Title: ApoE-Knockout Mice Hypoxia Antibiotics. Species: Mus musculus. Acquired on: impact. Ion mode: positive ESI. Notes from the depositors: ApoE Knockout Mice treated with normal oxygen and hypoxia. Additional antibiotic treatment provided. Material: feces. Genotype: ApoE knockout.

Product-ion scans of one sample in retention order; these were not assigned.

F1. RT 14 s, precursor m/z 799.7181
strong (>30%): 138.0534 168.0654 204.0852 366.1400
medium (5-30%): 126.0557 139.0549 144.0619 169.0643 186.0754 205.0912 222.0942 367.1387 446.1012 528.1888

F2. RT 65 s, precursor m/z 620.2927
strong (>30%): 477.9887 540.0064 558.0164
medium (5-30%): 287.9459 289.9417 331.9545 333.9511 351.9570 393.9701 413.9771 415.9734 455.9861 475.9915 541.0061

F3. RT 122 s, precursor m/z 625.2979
strong (>30%): 622.0279 623.0299
medium (5-30%): 477.9897 540.0052
weak (<5%): 393.9713 475.9938 541.0051 558.0157

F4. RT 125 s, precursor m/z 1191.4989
strong (>30%): 462.2668 463.2704 480.2770 498.2873
medium (5-30%): 337.2524 478.2614 481.2802 482.2769 499.2899 516.2980 1013.5756 1031.5870 1032.5908 1111.5428

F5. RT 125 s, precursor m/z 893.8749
strong (>30%): 462.2663 463.2693 480.2773
medium (5-30%): 337.2509 338.2552 464.2670 478.2620 481.2793 498.2862 499.2891
weak (<5%): 319.2407 516.2950

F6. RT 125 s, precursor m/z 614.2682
strong (>30%): 337.2517 462.2660 463.2685
medium (5-30%): 126.0210 208.0630 227.1417 319.2403 338.2548 464.2679 480.2755
weak (<5%): 481.2795 498.2851

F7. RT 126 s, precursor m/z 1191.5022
strong (>30%): 462.2668 463.2707 480.2769 498.2876
medium (5-30%): 337.2523 464.2683 481.2802 499.2906 516.2966 1013.5787 1014.5784 1031.5864 1032.5874 1111.5437

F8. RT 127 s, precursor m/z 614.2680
strong (>30%): 337.2516 462.2659 463.2693
medium (5-30%): 126.0210 208.0636 209.1317 213.1632 227.1419 319.2416 338.2542 464.2681 480.2768 481.2789 498.2860

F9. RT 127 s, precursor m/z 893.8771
strong (>30%): 462.2657 480.2762
medium (5-30%): 319.2414 337.2523 338.2548 463.2693 464.2645 481.2791 498.2878 499.2891
weak (<5%): 126.0209 516.2965

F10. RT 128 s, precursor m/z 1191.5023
strong (>30%): 462.2654 480.2762 498.2877
medium (5-30%): 337.2532 463.2692 481.2796 482.2812 499.2874 500.2906 516.2983 517.3027 1013.5740 1014.5815 1031.5875

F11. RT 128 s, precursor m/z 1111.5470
strong (>30%): 462.2666 480.2764 498.2862
medium (5-30%): 337.2514 463.2684 464.2681 481.2793 482.2764 499.2903 516.2984 1031.5804
weak (<5%): 500.2902 517.2980 1032.5908

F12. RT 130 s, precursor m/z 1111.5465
strong (>30%): 462.2660 463.2675 480.2766 498.2864
medium (5-30%): 337.2517 338.2543 464.2666 481.2815 482.2746 499.2903 500.2928 516.2978 517.3007 1031.5806

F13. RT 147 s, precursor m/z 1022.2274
strong (>30%): 355.2627 373.2733
medium (5-30%): 337.2511 356.2652 374.2760 391.2832

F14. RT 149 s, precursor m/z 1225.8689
strong (>30%): 355.2637 373.2743
medium (5-30%): 356.2661 374.2770 391.2834
weak (<5%): 337.2521

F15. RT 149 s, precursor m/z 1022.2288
strong (>30%): 355.2635 356.2663 373.2734 374.2758
medium (5-30%): 137.0591 319.2339 337.2463 353.2447 355.1937 356.1884 391.2850 401.3424 502.2985 522.3284

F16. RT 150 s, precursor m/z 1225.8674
strong (>30%): 355.2629 373.2732 389.2683 407.2787
medium (5-30%): 353.2470 354.2500 356.2655 371.2569 372.2606 374.2762 390.2708 391.2824 408.2816
weak (<5%): 337.2502

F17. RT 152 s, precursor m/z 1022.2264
strong (>30%): 355.2632 373.2736 391.2838
medium (5-30%): 337.2515 356.2660 374.2765 392.2867
weak (<5%): 817.5786

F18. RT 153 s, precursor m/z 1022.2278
strong (>30%): 355.2631 373.2738 391.2839
medium (5-30%): 337.2520 356.2661 374.2768 392.2872
weak (<5%): 817.5804

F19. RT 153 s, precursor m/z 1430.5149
strong (>30%): 355.2629 373.2736 391.2836
medium (5-30%): 356.2656 374.2765 392.2873 817.5805 818.5846
weak (<5%): 337.2518 819.5883

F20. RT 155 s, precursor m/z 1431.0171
strong (>30%): 355.2619 373.2729 391.2830
medium (5-30%): 356.2652 374.2760 392.2848 407.2773 409.2924 817.5806 818.5838
weak (<5%): 337.2525 371.2579 375.2808 819.5851

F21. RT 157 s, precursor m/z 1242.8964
strong (>30%): 373.2748 426.3217
medium (5-30%): 355.2632 374.2772 391.2840 427.3241 817.5817 818.5842
weak (<5%): 356.2664 799.5710

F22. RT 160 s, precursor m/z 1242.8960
strong (>30%): 355.2629 373.2738 426.3212 817.5809
medium (5-30%): 356.2663 374.2772 391.2839 427.3238 799.5712 818.5847
weak (<5%): 819.5882

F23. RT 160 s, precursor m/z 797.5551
strong (>30%): 355.2628 373.2728
medium (5-30%): 353.2465 356.2656 371.2572 374.2766 389.2671
weak (<5%): 245.1533 337.2515 354.2499

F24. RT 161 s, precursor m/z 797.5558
strong (>30%): 355.2628 373.2729
medium (5-30%): 353.2460 356.2656 357.2746 371.2579 374.2762 389.2677
weak (<5%): 337.2507

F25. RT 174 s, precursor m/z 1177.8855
strong (>30%): 357.2787
medium (5-30%): 339.2680 358.2816 375.2887 376.2917

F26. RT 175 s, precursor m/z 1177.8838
strong (>30%): 357.2783
medium (5-30%): 339.2660 358.2818 375.2877 376.2907

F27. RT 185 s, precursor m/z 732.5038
strong (>30%): 318.2992
medium (5-30%): 282.2790 300.2887 301.2912 319.3033

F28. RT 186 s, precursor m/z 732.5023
strong (>30%): 318.2993
medium (5-30%): 282.2787 300.2888 301.2917 319.3017

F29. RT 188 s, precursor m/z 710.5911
strong (>30%): 318.2993
medium (5-30%): 282.2784 300.2887 301.2927 319.3028

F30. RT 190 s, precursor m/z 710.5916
strong (>30%): 318.2993
medium (5-30%): 282.2780 283.2822 300.2881 301.2915 319.3027
weak (<5%): 357.2774

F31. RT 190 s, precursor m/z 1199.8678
strong (>30%): 415.2808
medium (5-30%): 357.2757 416.2843 433.2916 434.2928 807.5735
weak (<5%): 413.2650 417.2854 808.5742

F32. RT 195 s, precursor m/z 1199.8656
strong (>30%): 415.2816
medium (5-30%): 413.2651 416.2845 433.2920 434.2951 807.5728 808.5754
weak (<5%): 417.2887

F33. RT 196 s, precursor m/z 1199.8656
strong (>30%): 415.2816
medium (5-30%): 413.2657 416.2850 433.2922 434.2950 807.5730 808.5760

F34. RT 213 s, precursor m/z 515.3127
strong (>30%): 104.1062 459.2469
medium (5-30%): 86.0952 146.9811 313.2728 460.2499
weak (<5%): 240.0989 314.2762 415.2224 478.3267

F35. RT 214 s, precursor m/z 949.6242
strong (>30%): 184.0728 496.3395
medium (5-30%): 104.1061 478.3278 497.3422

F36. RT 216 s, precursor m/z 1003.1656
strong (>30%): 184.0726 496.3386 518.3209
medium (5-30%): 104.1058 459.2471 460.2540 478.3242 497.3419 498.3476 508.3415 519.3236 991.6682 992.6747
weak (<5%): 510.3529

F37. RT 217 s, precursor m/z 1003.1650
strong (>30%): 104.1060 184.0736 496.3397 497.3418 518.3210
medium (5-30%): 459.2471 460.2520 478.3291 498.3440 519.3235 991.6720 992.6766
weak (<5%): 510.3552 520.3267

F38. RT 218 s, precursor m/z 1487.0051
strong (>30%): 496.3395 991.6714
medium (5-30%): 104.1062 184.0730 497.3428 498.3448 992.6768 993.6761

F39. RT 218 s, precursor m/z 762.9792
strong (>30%): 104.1057 184.0731 518.3191
medium (5-30%): 105.1107 459.2471 478.3318 479.3305 485.7734 486.2822 496.3365 515.3163 515.8162 519.3272 762.9736

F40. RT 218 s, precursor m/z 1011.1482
strong (>30%): 104.1064 459.2483 518.3213
medium (5-30%): 460.2518 496.3387 519.3237
weak (<5%): 184.0736

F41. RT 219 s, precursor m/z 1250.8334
strong (>30%): 184.0728 496.3393 518.3213
medium (5-30%): 104.1060 459.2495 497.3430 498.3442 519.3288 520.3251 599.4450 991.6682 992.6707 1013.6550 1014.6604

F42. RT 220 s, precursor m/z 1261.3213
strong (>30%): 104.1062 496.3378 518.3203 1013.6544
medium (5-30%): 184.0736 459.2484 497.3404 519.3257 520.3268 991.6807 1010.6375 1011.1463 1014.6561 1015.6642

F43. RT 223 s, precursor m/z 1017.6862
strong (>30%): 184.0733 496.3388 522.3544
medium (5-30%): 104.1063 185.0766 459.2484 478.3270 497.3431 518.3210 519.3235 523.3589 1017.6868

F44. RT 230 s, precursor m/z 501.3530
strong (>30%): 443.2530 501.3542
medium (5-30%): 104.1048 105.1038 119.0145 146.9809 184.0732 185.0775 186.0760 445.2652 446.2652 459.2141 459.2494 499.3372

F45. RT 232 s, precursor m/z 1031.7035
strong (>30%): 104.1059 184.0726 510.3534 522.3555
medium (5-30%): 485.2583 486.2689 504.3486 511.3591 512.3587 518.3242 523.3564 532.3329 544.3339 1031.7063

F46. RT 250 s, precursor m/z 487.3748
strong (>30%): 487.3733
medium (5-30%): 104.0978 147.1190 149.1366 155.0101 187.0547 234.1619 243.0699 253.1888 310.2750 325.1536 342.3044 343.3090 484.3903

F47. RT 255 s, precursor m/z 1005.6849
strong (>30%): 184.0731 524.3697 525.3733
medium (5-30%): 104.1056 506.3601 526.3748 546.3537
weak (<5%): 185.0764

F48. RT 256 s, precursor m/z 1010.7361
strong (>30%): 184.0737 487.2773 524.3686 525.3732 546.3519
medium (5-30%): 104.1070 488.2805 526.3785 547.3557 548.3596
weak (<5%): 506.3570

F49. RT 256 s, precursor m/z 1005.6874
strong (>30%): 184.0732 524.3702 525.3745
medium (5-30%): 104.1059 506.3609 526.3717 546.3493
weak (<5%): 487.2790

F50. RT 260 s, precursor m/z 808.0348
strong (>30%): 104.1060 487.2791 488.2788 546.3508 547.3553
medium (5-30%): 105.1090 146.9799 184.0719 489.2887 506.3507 524.3765 543.3423 548.3587 806.5080

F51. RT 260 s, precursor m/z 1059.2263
strong (>30%): 104.1065 184.0722 487.2771 524.3695 546.3531
medium (5-30%): 488.2827 506.3652 525.3718 547.3540 548.3610 1047.7335 1048.7358
weak (<5%): 538.3955 1049.7430

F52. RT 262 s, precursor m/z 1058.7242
strong (>30%): 184.0723 524.3693 525.3730 546.3531
medium (5-30%): 104.1066 487.2772 488.2856 506.3644 547.3586 548.3494 1047.7329 1048.7355
weak (<5%): 538.3848 1049.7316

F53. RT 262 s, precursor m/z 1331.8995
strong (>30%): 104.1072 546.3519
medium (5-30%): 184.0718 366.1382 487.2819 488.2799 524.3726 525.3740 547.3591 1069.7175 1070.7108 1071.6909 1071.7351
weak (<5%): 1066.7137

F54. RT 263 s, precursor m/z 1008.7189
strong (>30%): 487.2787 524.3685 546.3524 547.3586
medium (5-30%): 104.1060 184.0723 488.2802 525.3716 548.3640
weak (<5%): 526.3738

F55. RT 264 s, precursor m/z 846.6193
strong (>30%): 487.2800 546.3528
medium (5-30%): 104.1066 488.2828 547.3561 548.3591

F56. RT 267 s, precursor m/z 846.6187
strong (>30%): 104.1066 487.2794 546.3523
medium (5-30%): 488.2826 547.3552
weak (<5%): 548.3588

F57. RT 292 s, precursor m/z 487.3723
strong (>30%): 487.3696
medium (5-30%): 96.9022 115.0701 119.0842 133.0810 136.1237 145.1053 192.0667 197.0800 232.1796 382.2704 409.2849 484.3338 485.3567

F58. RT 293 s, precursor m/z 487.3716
strong (>30%): 487.3685
medium (5-30%): 119.0837 154.0597 169.0876 187.1135 197.0787 211.1500 216.1066 230.1752 363.1761 367.2977 431.2586 448.2961 485.3609

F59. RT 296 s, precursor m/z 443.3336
strong (>30%): 443.3348
medium (5-30%): 101.0628 105.0714 148.1193 149.0956 149.1358 157.1049 163.1525 164.1511 165.0895 188.1132 189.1744 211.0603 441.2376

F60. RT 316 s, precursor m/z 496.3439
strong (>30%): 184.0721
medium (5-30%): 104.0369 104.1068 131.0692 148.1215 183.1345 185.0729 203.0714 300.1585 313.2693 322.3418 323.1960 323.3525 340.3542

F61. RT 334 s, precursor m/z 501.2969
strong (>30%): 499.3368 501.2952
medium (5-30%): 86.0691 145.1005 149.0511 180.9954 219.1434 246.0912 299.8963 460.2481 482.2065 482.3304 483.3486 485.3580

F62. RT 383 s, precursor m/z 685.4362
strong (>30%): 685.4324
medium (5-30%): 104.1081 115.0744 117.0890 153.0948 172.1191 184.0715 217.1138 353.2527 372.3989 389.2547 495.2635 496.2770 683.4317

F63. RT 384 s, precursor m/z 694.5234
strong (>30%): 184.0729
medium (5-30%): 117.0924 150.0547 161.1189 166.1678 185.0805 185.9807 233.1790 283.2837 370.4263 406.1727 447.2959 563.3615 692.5289

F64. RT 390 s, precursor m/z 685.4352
strong (>30%): 685.4316
medium (5-30%): 125.0952 150.1377 177.0529 184.0732 252.2838 263.1331 275.1614 300.2922 313.2771 329.1991 372.2337 496.2761 553.3422

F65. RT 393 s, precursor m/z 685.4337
strong (>30%): 685.4337
medium (5-30%): 177.0884 184.0742 203.1482 205.1427 244.1612 294.3257 300.2852 377.2128 422.2455 496.2664 497.2774 609.3972 683.4117

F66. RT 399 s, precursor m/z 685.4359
strong (>30%): 685.4354
medium (5-30%): 184.0749 299.1420 496.2743 497.2733 553.3290 609.3975
weak (<5%): 97.0670 164.9967 173.1343 203.1539 313.2717 545.4638 682.5223

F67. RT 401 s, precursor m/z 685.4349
strong (>30%): 685.4341
medium (5-30%): 184.0728 496.2700 497.2717
weak (<5%): 299.1542 300.2933 313.1967 313.2707 553.3319 609.3901 610.4066 665.4546 683.4274 683.7193

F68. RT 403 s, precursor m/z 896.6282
strong (>30%): 282.2804 300.2899 554.5116 555.5145 572.5250 573.5245
medium (5-30%): 252.2664 265.2575 272.2562 283.2834 536.4958 537.5001 556.5262 574.5305

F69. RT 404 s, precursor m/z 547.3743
strong (>30%): 253.1182 547.3744
medium (5-30%): 133.1085 142.9375 210.0639 253.0732 254.1202 255.1287 261.2274 271.1113 271.1345 315.2357
weak (<5%): 242.0808 272.1187

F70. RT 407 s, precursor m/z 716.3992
strong (>30%): 119.0849
medium (5-30%): 120.0884 129.0530 135.0791 164.9215 171.0134 184.0726 197.0305 233.1728 263.0863 285.1722 303.1790 304.1779
weak (<5%): 133.0666

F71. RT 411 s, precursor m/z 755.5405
strong (>30%): 184.0717
medium (5-30%): 86.0912 115.0737 175.1346 233.1708 244.1652 574.5023 697.4804 711.3866
weak (<5%): 99.0833 117.0852 505.3380 712.3628 738.5060

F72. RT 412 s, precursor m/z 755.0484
strong (>30%): 184.0733
medium (5-30%): 86.0931 146.9817 233.1716 233.2245 357.1521 390.2557 447.3082 448.2805 622.4420 679.4403 694.3408 711.3788 712.3817

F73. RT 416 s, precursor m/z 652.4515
strong (>30%): 218.1531 435.2996 436.2999
medium (5-30%): 139.1116 190.1246 219.1510 264.2618 265.2734 354.1742 437.3037 649.4318 649.5212
weak (<5%): 51.0332 255.3040

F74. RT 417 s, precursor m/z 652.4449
strong (>30%): 218.1534 435.2985 436.3024
medium (5-30%): 177.0500 219.1553 264.2658 282.2757 314.2839 339.1920 437.3062 636.4126
weak (<5%): 164.9304 178.1210 252.2661

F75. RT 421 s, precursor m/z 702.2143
strong (>30%): 167.0549 223.0638 285.0113 299.0612 355.0700 356.0714 359.0283
medium (5-30%): 225.0428 300.0633 303.0206 341.0169 371.0986 373.0771 429.0903

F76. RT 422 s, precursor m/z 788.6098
strong (>30%): 184.0727
medium (5-30%): 185.0757 786.5340
weak (<5%): 125.0019 786.0206 787.0422

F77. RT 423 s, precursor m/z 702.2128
strong (>30%): 184.0721 223.0631 285.0082 299.0594 341.0196 355.0701 356.0693 357.0714 359.0285 429.0846
medium (5-30%): 225.0432 250.2527 303.0137 371.0990

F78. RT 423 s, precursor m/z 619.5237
strong (>30%): 477.9896 540.0051
medium (5-30%): 245.9400 267.9398 323.2537 329.9584 351.9664 393.9730 415.9710 455.9859 475.9928 541.0026 558.0148 619.5242

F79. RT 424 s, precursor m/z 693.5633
strong (>30%): 693.5626
medium (5-30%): 95.0839 184.0742 195.1396 209.1150 251.1117 263.2560 264.2579 327.1970 353.2230 361.2813 363.2829 512.9731 691.4506

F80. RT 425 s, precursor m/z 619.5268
strong (>30%): 393.9711 475.9984 477.9922 540.0062 558.0150 619.5183
medium (5-30%): 323.2530 331.9534 351.9617 353.9473 391.9837 413.9795 415.9713 455.9879

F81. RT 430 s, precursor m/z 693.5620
strong (>30%): 693.5649
medium (5-30%): 89.0636 115.0348 165.0940 184.0725 201.1325 264.2646 353.2641 354.2678 567.3065 690.4533 691.5339 691.9611
weak (<5%): 134.0869

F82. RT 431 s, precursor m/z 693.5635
strong (>30%): 693.5627
medium (5-30%): 184.0709 353.2679 691.5513
weak (<5%): 86.0949 191.1460 292.2961 309.1259 349.2742 462.3137 676.6509 679.4718 690.4968 691.4926

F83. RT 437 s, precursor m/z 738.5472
strong (>30%): 184.0745 738.5479
medium (5-30%): 117.0894 175.1315 185.0777 233.1728 234.1736 331.2096 389.2574 438.2928 447.2932 484.3241 545.3699 679.4583

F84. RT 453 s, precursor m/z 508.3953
strong (>30%): 106.0648
medium (5-30%): 105.9612 107.0685 207.1043 218.1606 226.1774 236.2327 243.2098

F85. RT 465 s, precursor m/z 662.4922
strong (>30%): 594.5046
medium (5-30%): 191.1846 264.2660 281.2546 362.2469 371.2315 372.2471 399.3508 595.5084 596.5095 602.4706 616.4909 659.8642 659.9153

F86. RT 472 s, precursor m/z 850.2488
strong (>30%): 223.0653 299.0605 355.0693 356.0670 359.0276 371.1020
medium (5-30%): 225.0428 300.0635 341.0213 357.0677 372.1014 373.0833 429.0849 445.1199
